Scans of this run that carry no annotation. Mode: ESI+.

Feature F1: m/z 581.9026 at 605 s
133.085  100
144.075  79
166.091  51
177.113  83
188.104  41
221.138  47
283.262  34
289.157  33
333.188  68
377.213  64

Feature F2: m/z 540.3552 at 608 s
133.086  5
144.078  2
166.089  4
177.112  6
333.186  3
442.222  2
497.278  20
498.280  5
525.291  2
540.355  100

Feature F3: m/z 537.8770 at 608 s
133.086  22
144.078  32
177.112  19
178.113  17
421.243  19
441.221  14
497.278  100
498.283  30
535.270  89
536.272  44

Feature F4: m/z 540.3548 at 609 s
133.089  4
144.074  6
177.111  6
333.192  5
377.215  5
497.278  9
498.285  5
540.353  100

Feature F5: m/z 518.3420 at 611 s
133.085  4
144.076  7
166.087  3
177.113  5
333.187  3
413.288  2
421.239  2
515.391  58
516.395  50
518.342  100

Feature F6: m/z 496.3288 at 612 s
133.085  2
144.077  2
166.089  3
177.110  4
333.188  2
377.216  3
399.271  3
421.234  3
481.259  3
496.328  100

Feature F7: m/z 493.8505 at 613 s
133.085  100
144.077  83
166.090  39
177.111  100
221.138  42
375.197  34
377.213  35
463.252  28
481.258  58

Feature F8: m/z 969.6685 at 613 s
133.086  4
966.730  4
969.667  100

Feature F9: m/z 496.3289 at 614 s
177.113  9
496.329  100

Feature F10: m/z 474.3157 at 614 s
251.050  10
471.364  74
472.367  54
474.315  100

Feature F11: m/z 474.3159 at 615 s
177.110  21
363.177  7
437.228  6
471.364  55
472.369  37
474.314  100

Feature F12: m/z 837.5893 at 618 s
133.084  1
177.114  1
184.072  1
837.589  100

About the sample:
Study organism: Homo sapiens
Instrument: maXis
Preparation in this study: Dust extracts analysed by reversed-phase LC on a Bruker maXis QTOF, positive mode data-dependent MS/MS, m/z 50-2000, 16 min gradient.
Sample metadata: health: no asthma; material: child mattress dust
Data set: Mattress Dust
